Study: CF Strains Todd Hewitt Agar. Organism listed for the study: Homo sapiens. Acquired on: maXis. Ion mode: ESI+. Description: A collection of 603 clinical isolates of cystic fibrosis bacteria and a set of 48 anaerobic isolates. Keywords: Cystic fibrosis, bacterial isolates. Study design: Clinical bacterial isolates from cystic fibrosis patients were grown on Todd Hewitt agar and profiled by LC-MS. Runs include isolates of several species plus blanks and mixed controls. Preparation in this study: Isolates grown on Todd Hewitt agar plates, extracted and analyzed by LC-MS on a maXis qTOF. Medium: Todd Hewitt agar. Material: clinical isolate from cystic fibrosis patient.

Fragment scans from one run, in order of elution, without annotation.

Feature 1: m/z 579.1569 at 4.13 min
m/z (Th)   Rel. Int.
---------------------
86.076     9.9
115.060    10.4
120.055    12.1
132.069    11.6
183.106    14.2
187.071    10.3
189.040    11.8
199.096    10.3
209.073    13.6
212.052    20.9
229.099    100.0
230.061    32.0
245.063    10.2
263.074    31.0
288.045    11.7
309.071    16.7
326.132    18.9
334.092    13.1
337.140    21.6
440.144    23.2
449.087    10.7
569.094    10.0

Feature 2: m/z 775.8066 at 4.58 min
m/z (Th)   Rel. Int.
---------------------
118.063    17.7
129.036    17.7
186.095    18.2
217.092    16.1
229.115    17.5
230.076    59.5
344.124    100.0
345.128    21.2
357.061    15.9
360.129    31.3
474.205    18.6
532.168    16.3
560.677    16.3
584.223    19.1
606.273    23.2
607.226    18.2
610.680    16.6
624.266    34.5
625.275    23.9
771.725    18.8
773.355    19.5
774.279    23.9

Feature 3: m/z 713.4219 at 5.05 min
m/z (Th)   Rel. Int.
---------------------
116.069    17.2
162.999    13.3
185.086    14.7
189.083    15.4
196.117    14.0
243.109    15.4
245.159    13.5
265.069    14.9
308.189    14.9
339.225    14.7
363.100    15.4
380.680    14.9
455.281    14.0
456.020    15.1
473.277    100.0
513.115    15.6
515.919    13.5
526.298    14.0
531.917    14.7
533.174    13.5
543.029    16.3
684.258    14.2

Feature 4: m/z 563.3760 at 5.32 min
m/z (Th)   Rel. Int.
---------------------
106.066    7.8
113.005    6.7
129.101    11.9
173.008    7.7
181.105    7.1
214.992    6.8
229.153    9.1
240.913    7.3
267.012    7.7
280.959    7.6
283.996    8.5
297.184    6.8
304.858    7.6
324.770    9.0
325.060    9.6
335.184    9.0
347.043    6.7
353.005    7.1
474.387    7.5
476.542    6.8
493.987    7.8
563.374    100.0

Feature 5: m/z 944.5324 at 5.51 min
m/z (Th)   Rel. Int.
---------------------
109.101    19.1
111.047    22.2
147.063    12.8
163.060    16.9
177.162    14.2
189.163    8.9
193.159    25.5
195.175    22.2
217.195    11.2
221.191    14.5
227.145    8.9
233.190    13.2
300.243    9.1
383.328    14.9
405.346    10.7
423.364    43.1
424.364    15.2
441.374    100.0
442.376    31.6
569.415    10.9
599.398    9.0
797.468    12.4

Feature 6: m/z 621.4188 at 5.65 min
m/z (Th)   Rel. Int.
---------------------
84.080     11.1
86.060     10.6
102.055    9.9
112.048    11.5
171.129    11.1
173.106    11.9
188.963    9.7
205.085    11.1
207.037    11.9
217.008    13.1
217.146    12.0
228.054    14.1
287.000    10.2
362.182    10.2
384.098    9.7
391.155    10.9
402.995    13.0
428.035    12.6
444.095    10.6
448.110    9.9
468.880    10.2
621.418    100.0

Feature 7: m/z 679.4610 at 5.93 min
m/z (Th)   Rel. Int.
---------------------
115.043    15.1
117.089    8.3
142.067    9.1
151.010    7.2
185.094    11.2
187.033    6.8
187.144    7.5
238.071    9.1
256.123    8.6
296.003    8.3
314.003    6.6
363.025    8.1
384.978    8.5
437.190    8.5
506.884    7.2
522.002    8.1
531.226    6.9
534.893    8.2
569.812    7.5
570.311    7.2
647.219    7.8
679.457    100.0

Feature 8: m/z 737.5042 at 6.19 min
m/z (Th)   Rel. Int.
---------------------
133.089    8.1
164.985    10.2
169.098    12.3
175.136    9.7
185.162    9.1
191.032    9.3
238.967    8.8
252.965    8.9
281.046    8.6
344.227    8.6
437.188    28.7
438.181    17.0
462.796    9.7
468.561    8.3
492.920    8.4
607.193    8.9
623.296    8.4
643.917    8.4
664.043    8.3
685.092    8.4
692.977    8.3
737.504    100.0

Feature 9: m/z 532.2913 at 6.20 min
m/z (Th)   Rel. Int.
---------------------
107.012    6.2
116.121    7.4
119.087    8.0
129.099    6.1
135.077    7.2
159.122    5.9
185.029    6.8
209.064    8.0
225.103    7.7
229.151    6.4
239.096    6.3
240.001    8.4
284.325    6.8
294.897    7.0
303.219    6.0
330.864    6.4
348.849    6.7
364.000    7.4
437.192    100.0
438.200    33.4
439.196    21.5
440.186    6.4

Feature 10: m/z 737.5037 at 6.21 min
m/z (Th)   Rel. Int.
---------------------
116.078    6.6
117.091    6.1
128.956    6.6
129.096    6.5
171.118    6.6
175.030    5.9
176.147    8.2
221.118    7.4
233.182    6.6
233.207    7.7
340.938    6.7
345.009    8.4
413.271    5.7
437.199    25.1
437.242    7.5
438.196    7.8
511.105    6.0
586.364    6.0
648.297    7.6
649.006    7.1
652.464    6.1
737.503    100.0

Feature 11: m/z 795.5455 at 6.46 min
m/z (Th)   Rel. Int.
---------------------
117.996    13.1
175.039    10.1
248.150    16.1
252.197    15.5
255.736    10.6
267.068    10.1
308.005    16.3
426.321    11.2
463.129    9.8
464.148    10.9
487.089    16.3
523.466    10.6
585.927    9.8
602.763    10.6
621.938    10.4
635.646    13.6
667.957    10.9
669.129    15.0
716.029    12.0
736.337    10.1
780.674    11.2
795.541    100.0

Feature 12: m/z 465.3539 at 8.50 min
m/z (Th)   Rel. Int.
---------------------
84.081     7.8
85.065     9.8
91.058     8.7
99.082     11.2
102.095    8.0
132.095    8.3
135.978    7.3
162.046    9.6
217.116    7.8
234.913    8.0
242.951    8.1
294.296    7.8
311.290    7.5
328.317    10.9
340.086    6.7
354.233    8.7
355.077    7.8
359.255    8.1
368.353    14.1
368.435    9.2
450.468    8.7
465.356    100.0

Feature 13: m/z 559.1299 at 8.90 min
m/z (Th)   Rel. Int.
---------------------
129.053    11.9
182.894    13.1
225.075    14.0
251.011    10.3
287.013    10.7
298.021    11.5
301.066    14.0
301.207    12.6
320.048    14.0
357.085    13.5
374.095    16.6
376.167    14.0
382.766    11.9
390.745    10.5
436.868    12.2
448.798    11.0
459.318    11.2
484.722    12.4
486.001    12.2
544.587    10.3
556.546    10.5
559.131    100.0

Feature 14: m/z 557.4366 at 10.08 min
m/z (Th)   Rel. Int.
---------------------
178.901    6.5
216.928    5.8
222.886    6.2
234.815    7.6
242.851    7.5
255.842    6.3
283.257    7.2
292.164    7.3
302.851    8.1
324.952    6.8
345.762    6.2
349.193    6.2
373.188    6.2
404.227    6.0
415.106    6.0
504.594    8.2
523.560    5.9
525.704    6.3
537.368    6.8
554.867    8.2
555.446    6.1
557.436    100.0

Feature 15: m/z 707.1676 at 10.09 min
m/z (Th)   Rel. Int.
---------------------
115.075    12.0
216.918    12.4
224.062    13.4
247.211    11.8
283.042    22.9
284.811    17.2
301.052    12.9
321.168    11.5
355.065    16.7
357.072    18.8
361.043    12.2
369.791    13.1
371.108    16.8
374.091    13.3
404.759    12.5
431.083    14.7
463.286    12.2
546.852    11.8
593.227    13.8
663.445    12.5
664.440    14.2
707.168    100.0

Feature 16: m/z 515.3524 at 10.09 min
m/z (Th)   Rel. Int.
---------------------
107.061    12.0
162.046    10.9
162.902    11.1
181.948    10.2
228.227    10.2
283.259    11.6
286.803    14.6
289.094    11.8
307.097    10.5
341.300    15.0
343.164    12.5
363.805    14.1
370.008    10.9
384.081    10.2
429.271    16.1
469.313    15.0
470.351    10.2
471.326    15.5
477.205    12.7
501.281    12.0
513.413    100.0
515.354    45.9

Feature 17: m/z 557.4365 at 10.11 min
m/z (Th)   Rel. Int.
---------------------
107.966    8.1
117.088    8.2
133.086    7.6
177.108    8.2
184.145    9.5
184.887    7.1
242.848    7.2
282.814    7.9
283.251    6.6
299.047    7.3
352.806    6.6
355.147    7.6
401.215    7.8
405.755    7.8
423.312    8.6
457.289    8.6
484.309    7.8
514.339    7.6
543.788    8.8
554.099    9.3
554.348    6.9
557.436    100.0

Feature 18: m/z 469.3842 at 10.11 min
m/z (Th)   Rel. Int.
---------------------
146.099    7.2
162.996    5.6
173.141    6.8
175.038    7.6
182.896    8.5
184.891    7.2
193.155    7.2
255.251    6.2
277.954    8.6
282.817    7.8
333.181    5.9
355.076    7.0
381.067    5.9
399.278    7.8
407.230    5.9
424.318    8.0
433.214    6.1
462.764    6.0
466.534    10.2
466.775    6.4
467.312    6.2
469.383    100.0

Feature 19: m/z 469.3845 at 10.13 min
m/z (Th)   Rel. Int.
---------------------
147.088    4.7
171.167    3.8
172.146    3.7
176.068    4.4
184.883    4.4
196.095    3.5
240.160    4.1
276.257    3.8
282.173    4.4
284.807    4.2
285.297    3.9
295.155    4.7
329.115    3.7
348.377    4.5
349.862    4.7
410.248    3.7
411.352    3.8
466.367    4.0
466.543    3.7
467.203    3.6
467.321    4.6
469.384    100.0

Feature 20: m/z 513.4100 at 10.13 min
m/z (Th)   Rel. Int.
---------------------
112.046    4.7
132.079    4.7
173.045    5.2
176.060    6.0
185.892    4.9
192.090    5.9
283.261    8.5
283.289    5.5
284.187    5.2
300.314    5.8
331.254    6.8
344.038    4.8
347.146    5.9
370.409    7.1
396.348    4.8
410.095    4.7
469.306    9.8
497.350    4.7
508.536    5.4
510.259    5.6
510.362    4.9
513.410    100.0

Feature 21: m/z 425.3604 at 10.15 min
m/z (Th)   Rel. Int.
---------------------
84.080     10.4
95.087     8.5
163.038    6.9
176.066    9.3
184.978    10.6
208.998    11.1
219.131    8.3
223.175    7.2
235.178    11.5
242.848    6.5
243.848    7.4
273.115    6.7
275.961    6.3
284.074    10.7
295.228    11.7
297.223    8.1
325.011    8.1
341.206    9.6
357.149    10.4
371.161    6.7
381.089    9.8
425.359    100.0

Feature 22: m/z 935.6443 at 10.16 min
m/z (Th)   Rel. Int.
---------------------
120.971    45.4
184.894    37.5
219.184    47.4
274.223    41.5
313.271    34.2
415.179    69.1
471.240    61.9
527.307    78.3
528.298    80.9
563.218    38.2
581.228    46.0
582.429    40.8
583.373    34.9
619.293    40.1
693.363    100.0
694.373    38.8
711.154    38.2
732.425    47.4
749.422    51.3
763.479    35.5
824.742    38.2
935.656    42.8

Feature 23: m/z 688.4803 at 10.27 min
m/z (Th)   Rel. Int.
---------------------
87.047     19.1
108.970    16.1
154.082    17.9
177.117    13.1
188.916    13.8
190.903    13.3
205.008    13.1
233.137    13.1
251.093    41.8
263.187    17.7
267.087    13.8
278.138    24.8
306.131    13.6
308.145    40.0
342.772    13.8
482.310    15.2
565.957    15.2
576.336    14.9
628.457    32.2
629.447    17.5
686.443    17.9
688.475    100.0

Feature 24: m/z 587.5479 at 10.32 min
m/z (Th)   Rel. Int.
---------------------
90.976     14.1
97.066     15.9
107.970    10.4
165.054    13.2
185.900    15.2
190.901    13.5
227.129    13.9
252.126    12.8
252.869    12.6
319.120    10.4
327.926    11.7
331.779    14.3
346.191    10.6
348.217    13.2
351.765    16.8
352.093    13.2
365.016    12.1
403.975    10.8
441.322    12.8
460.441    11.3
585.511    10.6
587.540    100.0

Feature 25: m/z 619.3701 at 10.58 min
m/z (Th)   Rel. Int.
---------------------
148.936    22.9
184.981    13.0
190.905    17.2
208.900    13.8
210.051    12.5
226.952    18.9
242.285    14.7
247.018    13.8
295.204    12.5
300.987    13.3
336.989    14.7
483.398    14.0
559.512    17.2
569.315    14.0
573.356    15.0
574.370    21.1
575.359    15.7
594.402    12.8
615.565    13.5
616.597    19.4
617.362    15.7
619.370    100.0

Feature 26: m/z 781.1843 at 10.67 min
m/z (Th)   Rel. Int.
---------------------
132.097    16.6
181.959    16.8
186.123    16.6
200.127    18.2
223.064    14.5
229.138    15.2
240.096    16.1
267.005    15.2
284.821    14.3
299.081    23.0
302.056    15.4
357.067    13.3
359.023    18.8
371.096    30.1
373.105    14.3
555.819    15.2
630.382    18.4
647.385    14.7
721.276    13.8
777.603    14.5
779.515    14.3
781.189    100.0

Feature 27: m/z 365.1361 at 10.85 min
m/z (Th)   Rel. Int.
---------------------
90.980     100.0
95.083     23.5
107.972    44.1
163.061    52.9
183.186    68.6
184.891    57.9
187.918    55.9
189.160    43.1
210.043    36.3
226.951    54.9
277.979    87.3
289.092    27.4
363.170    31.4

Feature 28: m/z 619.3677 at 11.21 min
m/z (Th)   Rel. Int.
---------------------
103.042    13.3
158.964    10.6
163.051    10.8
176.061    10.6
176.082    15.0
301.091    12.5
302.169    11.0
312.983    10.8
323.948    10.6
336.982    11.2
376.929    11.2
414.984    11.2
547.413    12.1
553.350    10.6
556.990    11.2
559.366    10.4
574.371    11.7
615.572    15.6
616.445    10.8
616.569    15.8
617.467    11.5
619.369    100.0

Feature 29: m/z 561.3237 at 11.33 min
m/z (Th)   Rel. Int.
---------------------
90.976     9.9
135.003    18.7
162.046    8.9
176.067    13.0
186.994    10.9
192.040    8.8
256.867    10.2
256.962    10.2
281.301    9.6
282.279    9.3
299.308    9.4
310.306    20.8
457.273    13.8
479.373    10.9
515.315    9.4
516.360    10.6
524.063    10.7
558.443    9.3
559.378    41.1
559.517    100.0
559.615    9.6
561.321    50.5

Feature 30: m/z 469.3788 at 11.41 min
m/z (Th)   Rel. Int.
---------------------
132.986    32.4
163.076    35.2
176.068    29.6
183.187    27.5
191.010    36.6
191.035    29.6
198.974    39.4
203.026    28.2
206.203    35.2
211.165    28.2
242.961    31.7
285.822    31.0
287.181    100.0
311.083    45.1
342.217    46.5
356.987    38.0
357.153    38.7
391.218    45.8
421.929    33.8
427.303    31.0
467.323    33.8
469.378    40.1
